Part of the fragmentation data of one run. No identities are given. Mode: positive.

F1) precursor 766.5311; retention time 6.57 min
productMz = { 766.530,133.084,175.105,247.217,291.227,333.237,391.210,353.222,505.352,283.182,169.128,192.147,763.451,136.082,171.098,268.218,723.429,750.502,219.123,413.179,537.833,589.355,177.111,267.219,277.173,235.134,249.215,275.243 };
intensity = { 100,42,19,19,18,17,16,16,16,15,15,15,15,15,15,14,14,14,14,14,14,14,13,13,13,13,13,13 };

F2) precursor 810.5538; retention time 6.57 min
productMz = { 810.555,247.206,177.111,133.086,291.233,89.060,351.222,408.207,175.099,248.215,807.470,419.197,770.331,119.048,325.139,147.082,254.169,743.857,346.210,317.234,274.235,534.265,698.438,293.249,503.249,793.549,87.041,276.155 };
intensity = { 100,64,53,47,29,25,24,23,22,22,22,22,22,20,19,19,18,18,18,18,17,17,17,17,16,16,16,16 };

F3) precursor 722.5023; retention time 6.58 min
productMz = { 722.501,133.085,291.231,719.430,87.043,705.489,379.150,100.082,253.096,719.388,89.074,155.069,355.212,513.257,209.120,703.412,117.088,179.097,266.115,413.017,559.333,673.422,720.379,184.072,411.721,719.360,132.072,466.808 };
intensity = { 100,56,44,39,38,35,31,31,31,30,29,29,29,29,28,28,27,27,27,27,26,26,26,26,26,25,25,25 };

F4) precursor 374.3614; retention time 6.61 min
productMz = { 374.356,315.152,210.912,178.093,139.029,340.691,177.089,279.235,193.041,342.183,137.130,163.013,265.250,339.218,372.345,321.329,355.317,337.277,338.348,137.097,282.316,162.926,326.345,357.306,197.111,355.283,356.359,354.343 };
intensity = { 100,47,25,25,24,24,24,24,23,22,22,22,20,20,19,19,19,18,18,18,18,16,15,13,13,13,13,10 };

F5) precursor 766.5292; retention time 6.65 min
productMz = { 766.527,287.187,419.356,485.350,524.154,109.100,135.098,175.097,163.112,245.170,283.012,239.141,178.106,730.321,331.178,763.400,763.463,291.228,191.110,133.091,363.215,211.140,89.057,184.074,247.207,393.308,335.257,411.181 };
intensity = { 100,38,36,32,32,30,29,29,27,27,27,27,26,26,25,25,25,24,24,23,23,23,23,23,23,23,22,22 };

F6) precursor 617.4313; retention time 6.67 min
productMz = { 89.060,617.434,146.095,319.046,609.415,117.086,166.137,177.113,174.078,608.929,586.905,291.227,599.396,171.103,600.409,238.149,524.817,615.930,134.090,139.111,227.131,271.162,281.155,335.184,333.196,549.322,109.061,311.197 };
intensity = { 100,86,62,59,59,55,50,50,49,49,48,47,45,45,45,44,44,44,43,43,42,41,41,41,40,40,39,39 };

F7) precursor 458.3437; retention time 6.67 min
productMz = { 441.318,315.180,442.330,247.203,165.090,133.089,122.077,163.091,253.150,425.365,362.264,397.288,325.917,423.338,456.238,91.053,209.149,166.091,209.123,104.044,111.080,445.281,147.084,245.114,302.143,121.065,377.263,178.005 };
intensity = { 100,73,68,61,53,52,47,47,46,43,41,41,40,40,40,38,38,37,37,36,36,35,35,34,34,33,33,32 };

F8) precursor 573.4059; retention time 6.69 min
productMz = { 564.893,89.057,567.384,133.085,353.225,573.403,570.457,566.427,219.123,107.071,228.220,237.132,263.205,125.092,177.114,117.088,458.785,175.097,343.254,85.099,121.104,350.250,144.071,147.077,301.162,375.127,401.328,472.283 };
intensity = { 100,66,62,60,51,51,50,43,43,41,40,40,39,38,38,38,36,35,35,35,34,34,32,32,32,32,32,32 };

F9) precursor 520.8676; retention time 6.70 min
productMz = { 87.043,133.086,313.745,428.261,155.103,309.188,199.122,520.864,203.109,177.114,243.148,97.066,269.247,276.148,89.058,303.194,428.767,81.073,125.032,385.240,221.141,169.196,384.242,453.184,130.085,287.177,113.062,263.153 };
intensity = { 100,85,73,67,65,63,59,58,52,48,48,44,44,44,43,43,43,42,42,41,40,39,39,39,38,38,37,37 };

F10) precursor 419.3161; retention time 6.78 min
productMz = { 133.085,318.194,89.058,177.109,232.123,410.810,411.302,97.099,243.151,329.188,279.206,102.076,326.981,199.120,291.733,261.203,139.118,188.107,113.141,413.279,293.198,124.084,140.060,168.103,301.273,318.251,401.181,411.811 };
intensity = { 100,89,47,47,42,40,38,36,35,33,30,28,27,26,26,24,23,23,22,22,21,21,20,20,20,20,20,20 };

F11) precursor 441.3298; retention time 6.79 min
productMz = { 89.060,133.087,441.331,433.811,177.112,432.815,433.306,340.213,125.063,261.148,265.250,285.267,433.318,439.332,102.062,155.098,292.229,147.113,87.046,329.250,380.336,351.207,341.206,340.266,140.066,81.067,422.351,272.195 };
intensity = { 100,76,75,72,68,64,60,55,51,48,46,46,45,45,42,42,42,41,40,40,40,40,39,38,38,37,37,36 };

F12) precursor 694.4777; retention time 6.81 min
productMz = { 694.480,691.525,690.525,328.215,691.777,688.909,369.256,647.132,322.157,383.249,179.121,356.367,387.241,97.064,397.269,473.939,583.180,426.313,433.270,692.947,489.353,517.789,151.126,211.079,125.092,215.142,650.626,379.197 };
intensity = { 100,7,6,4,4,4,4,4,4,4,4,4,4,4,3,3,3,3,3,3,3,3,3,3,3,3,3,3 };

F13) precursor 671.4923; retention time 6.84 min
productMz = { 671.486,177.109,169.192,167.111,193.149,356.848,95.086,310.199,315.191,575.409,111.113,133.083,331.193,175.095,199.112,87.043,195.096,516.270,619.339,635.412,89.057,605.437,669.464,433.315,161.115,121.098,412.286,233.087 };
intensity = { 100,40,36,32,30,28,27,26,26,26,25,25,25,24,24,23,23,23,23,22,22,22,22,21,21,21,21,20 };

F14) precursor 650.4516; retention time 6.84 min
productMz = { 650.453,647.410,574.299,227.233,426.342,155.096,324.358,570.456,245.161,638.865,647.453,335.185,366.294,572.081,131.071,617.876,258.247,474.264,551.360,617.031,199.146,140.065,213.109,210.133,217.121,274.940,603.253,203.002 };
intensity = { 100,11,7,7,7,6,6,6,6,5,5,5,5,5,5,5,5,5,5,5,5,5,5,5,5,5,5,5 };

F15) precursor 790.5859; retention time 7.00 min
productMz = { 790.588,177.112,133.088,223.135,663.917,113.132,90.060,517.377,393.217,375.312,227.239,679.979,271.257,272.162,653.235,155.113,788.523,288.915,679.435,743.429,155.064,127.146,141.071,305.247,641.344,697.178,227.131,337.295 };
intensity = { 100,34,18,14,14,13,13,13,13,12,12,12,12,12,12,12,11,11,11,11,11,10,10,10,10,10,10,10 };

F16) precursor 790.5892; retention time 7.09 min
productMz = { 790.589,133.087,773.569,221.142,113.132,117.091,502.362,157.093,619.394,195.121,283.263,177.118,381.364,396.255,125.132,163.076,433.245,575.338,207.207,182.087,361.236,464.350,627.405,153.132,736.626,247.211,271.870,299.189 };
intensity = { 100,42,37,35,33,32,32,29,29,29,29,28,28,28,28,28,28,27,27,26,26,26,26,26,26,25,25,25 };

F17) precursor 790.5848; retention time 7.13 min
productMz = { 790.577,133.088,543.389,435.835,271.264,346.011,89.061,125.134,141.128,285.291,317.209,471.333,299.265,622.342,137.095,323.189,783.508,230.147,235.165,393.072,305.112,475.308,755.484,253.147,307.112,474.766,471.256,771.446 };
intensity = { 100,71,64,53,50,46,45,45,44,43,43,43,42,42,40,40,40,39,39,39,38,38,38,37,36,36,36,36 };

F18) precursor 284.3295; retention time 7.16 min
productMz = { 284.331,179.108,243.257,244.039,242.238,145.085,216.924,237.150,219.173,241.209,146.937 };
intensity = { 100,24,23,23,22,22,22,21,20,17,16 };

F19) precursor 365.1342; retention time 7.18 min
productMz = { 343.018,299.069,347.265,85.097,249.212,224.041,347.303,338.157,285.774 };
intensity = { 100,91,69,55,53,47,47,41,9 };

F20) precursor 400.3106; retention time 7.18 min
productMz = { 400.311,119.085,155.076,387.988,273.028,308.154,382.261,202.150,247.239,159.110,384.383,384.328,365.301,363.309,107.083,223.126,365.400,396.955 };
intensity = { 100,56,54,52,47,44,44,43,42,40,35,32,31,24,22,19,6,6 };

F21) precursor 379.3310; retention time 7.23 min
productMz = { 115.086,195.117,293.178,284.797,141.161,359.289,98.058,169.122,116.092,168.141,129.108,317.344,363.294,279.229,335.188,245.133,277.213,196.972,255.013,363.321,250.088,365.161,377.318,368.122,252.041 };
intensity = { 100,65,41,39,38,36,35,35,35,33,32,31,30,28,27,25,23,22,22,21,19,18,18,15,8 };

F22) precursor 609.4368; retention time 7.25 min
productMz = { 609.441,221.137,600.918,601.425,144.084,133.084,428.347,554.253,178.117,374.270,247.157,285.281,317.705,89.057,394.291,177.112,276.164,121.041,296.195,582.795,603.438,329.304,305.744,220.934,287.171,507.396,607.334,135.075 };
intensity = { 100,73,60,58,55,49,42,40,39,39,38,38,38,37,37,36,35,35,35,35,34,34,33,32,32,32,32,31 };

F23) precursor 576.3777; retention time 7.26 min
productMz = { 496.421,479.394,497.418,342.926,89.061,514.131,133.083,111.076,124.080,573.460,183.118,283.172,225.009,480.422,177.110,299.168,113.130,351.222,502.309,151.094,364.998,161.095,151.114,141.126,451.216,484.260,305.153,336.059 };
intensity = { 100,79,46,44,41,41,40,38,36,36,35,35,34,34,34,34,33,33,33,32,32,32,30,29,29,28,28,27 };

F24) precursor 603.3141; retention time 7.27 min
productMz = { 603.312,601.372,225.087,135.117,151.106,291.163,133.083,189.046,190.124,89.061,165.126,337.113,232.159,487.340,91.051,154.053,187.072,292.229,467.268,525.348,313.168,430.259,483.354,600.916,525.420,598.910,600.473,274.186 };
intensity = { 100,37,25,23,23,22,21,21,21,19,19,19,18,18,18,18,18,18,18,18,18,17,16,16,15,15,15,14 };

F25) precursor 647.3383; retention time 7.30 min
productMz = { 647.339,528.398,173.180,293.195,527.399,179.105,389.282,407.317,503.375,544.400,224.989,295.217,375.167,575.405,443.363,442.342,235.089,252.951,325.233,644.369,285.284,287.154,469.320,398.895,157.939,567.403,241.098,367.246 };
intensity = { 100,13,13,12,12,12,12,12,11,11,10,10,10,10,10,9,9,9,9,9,8,8,8,8,8,8,8,8 };

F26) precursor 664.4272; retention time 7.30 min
productMz = { 584.474,133.086,567.435,340.241,233.124,289.169,341.166,119.087,423.302,455.334,529.379,140.067,627.455,127.150,351.159,155.074,420.900,123.079,338.867,177.116,292.148,660.628,208.130,371.226,649.354,454.851,520.420,664.426 };
intensity = { 100,57,42,42,40,39,39,37,37,36,36,34,34,34,33,33,33,32,32,31,31,31,30,30,30,30,29,29 };

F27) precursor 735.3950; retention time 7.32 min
productMz = { 735.394,615.441,593.364,133.081,636.455,617.446,357.235,732.436,719.479,388.839,670.440,327.852,703.445,197.067,655.493,257.107,331.997,634.437,690.905,631.446,270.980,702.412,391.183,657.337,389.926,634.489,733.415,373.990 };
intensity = { 100,17,16,15,15,15,15,14,14,13,13,12,12,12,12,12,11,11,11,11,11,11,11,11,10,10,10,10 };

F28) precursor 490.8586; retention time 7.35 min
productMz = { 89.057,489.307,285.279,230.141,154.925,265.163,247.201,102.066,434.119,395.686,177.111,127.144,254.138,351.200,373.728,298.921,392.747,227.951,384.742,354.288,221.136,243.161,384.247,446.832,393.743,149.136,113.130,155.106 };
intensity = { 100,61,58,52,52,51,49,48,48,46,44,43,43,43,43,42,42,41,41,39,39,39,39,39,38,37,37,37 };

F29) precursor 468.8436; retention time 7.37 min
productMz = { 133.085,243.158,89.059,309.194,177.109,161.119,438.241,198.234,175.105,76.072,197.229,363.230,435.391,370.735,373.290,95.084,177.142,199.126,85.112,296.202,362.711,263.157,270.230,362.217,213.126,362.745,446.831,210.119 };
intensity = { 100,77,69,69,67,48,46,45,43,41,40,39,38,38,38,37,37,37,36,36,36,36,36,36,35,34,34,33 };

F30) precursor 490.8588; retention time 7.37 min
productMz = { 488.355,89.058,102.066,430.245,90.062,458.300,436.076,329.221,279.079,361.172,133.084,285.230,134.094,266.174,131.067,283.176,310.003,317.117,455.334,106.047,211.091,197.231,209.086,212.100,236.092,362.212,490.858,221.138 };
intensity = { 100,86,85,84,83,81,74,72,70,70,67,67,66,66,65,65,65,64,64,63,63,62,62,62,62,62,62,60 };

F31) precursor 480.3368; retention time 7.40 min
productMz = { 133.085,471.315,362.219,188.101,471.827,177.115,469.346,285.274,463.348,304.241,117.092,210.113,373.213,89.058,124.078,132.070,342.698,175.089,461.331,480.335,370.736,127.146,221.128,415.813,221.152,469.845,327.765,469.390 };
intensity = { 100,94,63,61,58,56,52,50,43,40,38,38,38,37,37,37,37,36,36,36,35,35,34,34,33,32,32,32 };

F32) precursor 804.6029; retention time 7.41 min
productMz = { 804.602,133.085,89.058,197.221,221.149,285.275,117.091,175.093,801.519,131.069,788.577,329.316,419.240,177.112,156.182,190.961,456.327,787.584,223.161,622.227,397.245,97.101,113.130,373.332,109.009,134.086,442.285,661.123 };
intensity = { 100,17,14,8,7,7,7,7,7,6,6,6,6,5,5,5,5,5,5,5,5,4,4,4,4,4,4,4 };

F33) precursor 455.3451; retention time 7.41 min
productMz = { 133.085,446.826,221.138,340.209,89.060,438.313,447.330,254.138,134.091,329.305,352.249,276.153,297.184,330.242,333.280,349.785,252.158,287.164,455.342,449.306,125.134,155.095,131.074,219.208,348.725,427.241,325.283,199.104 };
intensity = { 100,85,75,74,73,55,42,35,30,29,26,26,26,24,24,24,24,24,23,23,22,22,22,21,21,21,21,20 };

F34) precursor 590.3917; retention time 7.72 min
productMz = { 510.434,510.482,493.405,177.116,384.297,130.160,317.180,119.083,544.338,117.091,459.331,291.187,587.397,332.881,125.914,205.143,496.312,511.443,145.116,282.143,368.970,313.274,241.126,475.091,273.167,319.682,365.279,512.442 };
intensity = { 100,40,39,37,35,34,34,33,31,30,30,28,28,28,27,27,26,26,26,26,25,24,24,24,23,23,23,23 };

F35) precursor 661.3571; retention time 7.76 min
productMz = { 661.359,320.237,659.490,628.447,377.844,105.067,187.148,311.275,468.988,658.387,345.235,215.128,511.403,135.119,455.381,181.045,435.221,658.433,203.186,454.330,281.229,289.054,305.240,604.313,620.558,157.083,371.234,403.250 };
intensity = { 100,20,16,15,15,15,14,14,14,14,14,14,13,13,13,13,13,13,12,12,12,12,12,12,12,11,11,11 };

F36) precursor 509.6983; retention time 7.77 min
productMz = { 133.085,89.059,265.160,453.838,173.161,505.015,357.351,364.301,298.677,429.950,506.018,410.239,487.771,124.079,306.172,310.276,151.143,300.728,189.106,203.178,300.225,175.095,504.021,117.093,462.348,504.423,243.145,293.182 };
intensity = { 100,61,45,42,37,36,35,34,33,33,33,33,33,32,32,32,32,32,31,31,31,31,31,30,30,30,30,30 };

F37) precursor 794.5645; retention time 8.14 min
productMz = { 794.571,792.545,791.545,265.147,337.094,277.215,343.232,294.862,445.257,509.140,297.239,317.138,392.308,791.565,305.171,427.344,619.384,790.540,184.074,447.331,519.024,530.734,789.970,310.308,446.255,541.291,791.631,208.896 };
intensity = { 100,54,49,41,40,39,39,37,37,36,34,34,34,34,33,33,33,33,31,31,30,30,30,28,28,28,28,27 };

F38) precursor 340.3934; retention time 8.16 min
productMz = { 340.394,125.027,301.156,158.967,264.290,206.892,295.928,338.351,213.179,320.258,338.110,100.999,93.023,226.108,330.120,195.941,269.705 };
intensity = { 100,9,8,8,7,7,7,7,6,6,5,5,5,4,4,2,2 };

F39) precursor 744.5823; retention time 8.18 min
productMz = { 744.578,133.084,125.099,627.988,727.549,742.594,233.175,405.312,425.194,175.092,177.118,117.090,311.303,535.356,170.195,173.150,349.797,367.250,614.422,727.587,742.571,595.432,423.269,628.820,256.065,283.253,359.191,187.094 };
intensity = { 100,29,22,22,20,19,16,16,15,15,14,14,14,14,13,13,13,13,13,13,13,13,12,12,12,12,12,12 };

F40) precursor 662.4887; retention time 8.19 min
productMz = { 662.491,305.154,467.754,174.139,296.229,89.061,659.444,202.999,269.698,290.167,399.256,658.534,657.459,660.296,633.255,133.087,416.244,495.356,361.297,189.125,144.918,227.204,403.242,551.351,660.511,517.368,660.107,133.107 };
intensity = { 100,16,15,15,15,14,14,13,13,13,12,12,12,12,12,11,11,11,11,11,11,11,11,11,11,10,10,10 };

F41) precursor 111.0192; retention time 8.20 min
productMz = { 101.009,88.006,99.935,86.943,97.009 };
intensity = { 100,97,97,73,23 };

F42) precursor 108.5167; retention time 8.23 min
productMz = { 97.005,98.012 };
intensity = { 100,59 };

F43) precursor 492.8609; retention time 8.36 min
productMz = { 115.110,133.086,173.156,265.082,401.918,449.375,403.235,124.082,352.811,232.205,491.303,184.890,117.087,243.172,202.151,215.163,422.142,446.323,459.382,122.064,235.098,485.348,215.125,333.186,396.240,113.058,221.138,465.339 };
intensity = { 100,72,53,51,51,45,44,43,43,41,38,37,37,37,35,35,35,35,34,34,34,34,33,32,32,31,31,31 };

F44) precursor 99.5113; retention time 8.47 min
productMz = { 99.511,97.008 };
intensity = { 100,98 };

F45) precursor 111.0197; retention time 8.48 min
productMz = { 100.010,111.017,102.093 };
intensity = { 100,81,10 };

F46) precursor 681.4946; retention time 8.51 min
productMz = { 177.111,679.472,681.493,133.086,598.895,309.190,673.467,221.143,670.949,124.085,268.137,495.427,355.798,620.392,673.001,361.917,528.182,673.975,96.078,358.744,650.967,632.475,255.128,145.102,337.361,379.209,87.048,213.115 };
intensity = { 100,81,71,70,69,68,63,60,56,54,54,53,52,52,51,50,49,49,48,47,47,46,44,43,42,42,41,41 };

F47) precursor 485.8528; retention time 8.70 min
productMz = { 211.132,340.223,133.090,336.258,483.367,118.095,113.064,351.202,139.130,121.067,222.141,243.149,474.866,421.819,100.046,467.375,481.268,101.062,195.139,474.896,125.094,477.334,475.368,467.324,100.116,243.214,89.056,184.887 };
intensity = { 100,58,52,44,44,43,42,42,38,38,38,38,38,36,36,36,36,35,35,35,34,34,34,33,32,32,31,31 };

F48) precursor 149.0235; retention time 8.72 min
productMz = { 149.022,116.975 };
intensity = { 100,20 };

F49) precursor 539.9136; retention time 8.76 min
productMz = { 115.109,231.196,133.088,173.152,291.224,159.139,117.085,214.157,101.063,390.302,118.095,128.952,175.145,128.150,226.949,234.181,115.857,233.173,309.262,289.238,163.115,483.403,270.221,87.047,116.112,290.246,348.868,115.077 };
intensity = { 100,60,59,56,56,54,52,45,36,35,34,34,33,32,32,32,30,30,30,30,29,29,29,28,28,28,28,26 };

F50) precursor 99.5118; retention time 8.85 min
productMz = { 97.010,90.119 };
intensity = { 100,12 };

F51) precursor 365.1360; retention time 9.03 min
productMz = { 365.133,184.885,348.304,226.953,252.932,227.957,107.972,251.972,101.059,321.134,325.793,323.279,330.738,347.325,98.938,182.890,184.904,252.863,296.869,133.043 };
intensity = { 100,41,34,31,26,24,23,21,19,19,18,18,18,17,17,17,15,13,11,3 };

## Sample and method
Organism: Homo sapiens
Instrument: maXis
Material: skin swab, Foot
Treatment: personal products resumed
Time: week 9
Method: C18 positive ESI, maXis Q-TOF
Clinical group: healthy
Title: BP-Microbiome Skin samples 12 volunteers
